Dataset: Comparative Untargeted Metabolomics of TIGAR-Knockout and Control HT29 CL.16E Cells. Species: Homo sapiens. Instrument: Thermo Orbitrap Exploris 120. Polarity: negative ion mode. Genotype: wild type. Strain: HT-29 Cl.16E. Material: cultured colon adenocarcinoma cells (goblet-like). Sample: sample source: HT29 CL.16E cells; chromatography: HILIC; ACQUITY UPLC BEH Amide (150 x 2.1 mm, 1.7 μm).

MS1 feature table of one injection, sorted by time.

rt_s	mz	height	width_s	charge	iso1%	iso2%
320	129.0194	4.9e5	3	-	-	-
320	470.9782	3.7e6	2	1	7	8
320	488.9887	1.6e6	2	1	12	-
320	136.9645	7.3e5	5	-	-	-
320	259.0130	5.6e5	2	-	-	-
320	202.0788	3.3e6	9	-	-	-
320	323.0286	2.5e6	4	1	12	-
320	667.1287	1.1e6	2	1	20	-
320	241.0119	5.5e5	3	-	-	-
321	282.0203	6.1e6	2	2	18	-
321	879.0991	5.5e6	2	1	24	9
321	587.0297	2.5e6	3	1	22	-
321	691.1650	2.0e6	2	1	30	-
321	111.0200	1.8e6	2	-	-	-
321	522.0418	1.3e6	2	1	13	-
321	203.0866	1.1e6	7	-	-	-
321	901.0808	8.0e5	2	1	31	-
321	143.0462	6.7e5	3	-	-	-
321	412.9691	5.1e6	3	1	12	3
321	168.9908	3.5e6	1	-	-	-
321	335.0263	2.0e6	3	1	12	-
321	453.0202	1.4e6	3	1	14	-
321	643.0252	6.6e5	3	1	30	-
321	485.0577	6.0e5	2	-	-	-
321	603.0040	5.6e5	3	-	-	-
321	941.1474	5.4e5	2	1	32	-
321	350.9996	4.8e5	2	-	-	-
321	166.9751	4.7e5	3	-	-	-
321	78.9590	6.2e6	2	-	-	-
321	453.0314	3.9e6	2	1	9	6
321	687.0624	3.8e6	2	1	25	7
321	512.9983	1.5e6	2	1	21	-
321	114.0561	1.5e6	6	-	-	-
321	314.0416	1.3e6	3	-	-	-
321	543.0091	1.3e6	2	-	-	-
321	649.0778	9.6e5	2	-	-	-
321	880.1747	8.5e5	3	1	44	-
321	635.1390	7.2e5	3	1	37	-
321	490.9466	6.2e5	2	-	-	-
321	138.9801	2.3e6	3	-	-	-
321	543.0633	1.8e6	2	1	16	-
321	637.0798	9.2e5	2	-	-	-
321	150.9802	8.6e5	2	-	-	-
321	259.0572	7.1e5	3	-	-	-
321	211.0014	6.8e5	3	-	-	-
322	168.9908	6.4e6	2	1	4	-
322	755.0745	3.3e6	2	1	26	-
322	246.9681	2.7e6	2	-	-	-
322	114.0197	2.0e6	2	-	-	-
322	228.9575	1.9e6	2	-	-	-
322	377.0331	1.4e6	2	-	-	-
322	618.1122	8.5e5	2	1	28	-
322	467.0794	6.6e5	2	-	-	-
322	474.0587	5.0e5	2	-	-	-
322	113.0357	4.3e6	2	1	5	4
322	164.9549	2.8e6	2	-	-	-
322	468.9987	1.2e6	2	1	10	-
322	216.9575	7.0e5	3	-	-	-
322	614.1004	6.0e5	2	-	-	-
322	324.9455	5.5e5	2	-	-	-
322	373.0103	4.8e5	3	-	-	-
322	113.0357	4.3e6	3	1	6	-
322	229.0119	2.1e6	2	-	-	-
322	194.9059	1.3e6	4	-	-	-
322	608.0974	9.6e5	2	1	23	-
322	132.0302	3.5e6	4	1	5	-
322	524.0800	2.8e6	2	1	12	-
322	320.0559	1.6e6	9	1	15	-
322	306.0402	1.3e6	4	-	-	-
322	120.9808	1.1e6	1	-	-	-
322	101.0244	7.2e5	8	-	-	-
322	546.0619	4.9e5	2	-	-	-
323	300.0490	3.4e6	2	1	11	28
323	735.1160	5.7e5	2	-	-	-
323	776.0837	5.1e5	2	-	-	-
323	309.0399	5.0e5	3	-	-	-
323	343.0906	1.6e6	2	-	-	-
323	511.0737	7.0e5	2	-	-	-
323	777.1589	7.5e5	4	1	29	-
323	237.0074	6.7e5	2	-	-	-
324	112.0516	3.1e6	2	-	-	-
324	114.0561	1.2e6	19	-	-	-
324	133.0143	3.7e6	3	1	6	-
324	120.9809	2.9e6	2	-	-	-
324	112.9611	1.6e6	1	-	-	-
324	283.1137	1.3e6	2	1	7	-
324	363.0793	7.1e5	3	-	-	-
324	261.1317	5.5e5	2	-	-	-
324	341.0974	5.9e6	2	1	8	-
324	472.1672	3.6e6	2	1	13	-
324	89.0437	2.2e6	3	-	-	-
324	814.2728	2.0e6	2	1	28	-
324	603.2370	1.8e6	2	1	17	-
324	945.3418	1.2e6	2	1	27	-
324	734.3065	1.2e6	1	1	21	-
324	865.3755	5.9e5	1	1	24	-
324	250.0210	5.3e5	4	-	-	-
324	494.1492	5.1e5	2	-	-	-
325	112.0516	5.6e6	2	-	-	-
325	176.9359	4.5e6	3	-	-	-
325	683.2031	3.5e6	2	1	18	-
325	574.1158	9.2e5	3	-	-	-
325	583.0809	6.4e5	5	-	-	-
325	854.2555	4.9e5	2	-	-	-
325	552.1337	6.2e6	2	1	12	3
325	632.2042	3.4e6	3	1	26	6
325	1025.3078	1.5e6	2	1	29	-
325	70.2337	7.6e5	1	-	-	-
325	959.7735	6.4e5	2	-	-	-
325	894.2389	3.0e6	2	1	27	7
325	133.0143	3.0e6	2	-	-	-
325	200.9472	5.6e5	3	-	-	-
325	403.0533	1.9e6	3	-	-	-
325	443.0459	1.6e6	4	-	-	-
325	785.1518	6.5e5	2	1	25	-
325	868.6871	6.4e5	2	2	60	-
325	934.2221	6.2e5	2	2	83	-
325	271.9843	5.8e5	4	-	-	-
326	176.9360	4.1e6	2	-	-	-
326	974.2048	3.6e6	2	1	25	-
326	70.2337	1.2e6	2	-	-	-
326	654.0824	1.1e6	2	1	20	-
326	211.0256	5.7e5	4	-	-	-
326	198.9581	5.7e5	5	-	-	-
326	364.0816	5.5e5	3	-	-	-
326	308.0055	5.4e5	4	-	-	-
326	120.9809	3.9e6	3	-	-	-
326	501.0305	3.5e6	2	1	10	4
326	164.9550	2.4e6	3	-	-	-
326	614.0895	9.2e5	2	1	23	-
326	908.6705	5.8e5	2	2	83	-
326	112.9611	1.9e6	2	-	-	-
326	158.9253	9.2e5	4	-	-	-
327	232.0105	2.1e6	6	1	8	-
327	565.0974	1.2e6	1	1	17	-
327	288.0059	1.1e6	5	-	-	-
327	776.1328	1.0e6	2	1	25	-
327	865.1181	9.3e5	2	1	24	-
327	446.0702	9.1e5	2	-	-	-
327	311.9769	7.5e5	3	-	-	-
327	259.0572	6.7e5	2	-	-	-
327	176.5270	6.5e5	2	-	-	-
327	481.0308	6.4e5	4	-	-	-
327	225.0186	5.0e5	2	-	-	-
327	167.5217	5.2e5	2	-	-	-
327	130.0510	4.4e6	3	-	-	-
327	336.0508	9.1e5	5	1	20	-
327	355.0583	7.8e5	2	-	-	-
327	376.0427	6.3e5	2	-	-	-
327	300.0490	3.8e6	2	1	11	-
327	236.0234	2.6e6	2	1	9	-
327	636.1201	1.4e6	1	1	14	-
327	347.0393	8.4e5	2	-	-	-
327	218.0128	5.8e5	2	-	-	-
327	847.1561	5.2e5	1	-	-	-
328	112.9612	1.8e6	2	-	-	-
328	115.0037	1.7e6	4	-	-	-
328	608.0974	1.5e6	4	1	23	-
328	391.0210	1.3e6	2	1	11	-
328	378.0257	7.4e5	1	-	-	-
328	732.0475	6.2e5	2	-	-	-
328	216.9575	5.2e5	2	-	-	-
328	425.0840	3.4e6	2	1	9	-
328	194.9058	2.5e6	1	-	-	-
328	338.0665	2.2e6	3	1	15	6
328	294.0150	8.9e5	2	-	-	-
328	275.0885	7.9e5	3	-	-	-
328	246.9681	7.0e5	2	-	-	-
328	136.9645	6.9e5	3	-	-	-
328	214.9419	5.5e5	4	-	-	-
328	315.9969	5.1e5	2	-	-	-
328	241.0467	5.1e5	4	-	-	-
328	447.0661	5.0e5	2	-	-	-
328	232.9524	4.7e5	3	-	-	-
328	131.0462	4.8e6	2	-	-	-
328	640.1403	9.6e5	2	1	21	-
328	252.0626	5.8e5	3	-	-	-
328	528.1000	5.4e5	2	-	-	-
328	171.0064	4.8e5	3	-	-	-
328	133.0143	4.5e6	2	-	-	-
328	304.0609	4.2e6	4	1	14	-
328	132.0302	3.5e6	3	1	4	-
328	145.0619	6.5e5	5	-	-	-
328	146.0459	5.3e5	3	-	-	-
328	367.0784	5.0e5	2	-	-	-
328	515.1031	4.9e5	2	-	-	-
329	104.0353	5.2e6	2	-	-	-
329	140.0118	3.7e6	2	-	-	-
329	152.9958	2.7e6	2	-	-	-
329	451.0861	2.6e6	2	1	12	-
329	236.0305	2.5e6	2	1	9	-
329	112.9611	1.8e6	1	-	-	-
329	519.1167	1.2e6	2	-	-	-
329	88.9880	1.2e6	1	-	-	-
329	313.9740	1.2e6	2	-	-	-
329	859.2161	8.7e5	2	1	31	-
329	228.0643	7.8e5	2	-	-	-
329	331.0720	6.7e5	3	-	-	-
329	550.1838	6.6e5	2	-	-	-
329	172.9579	6.3e5	5	-	-	-
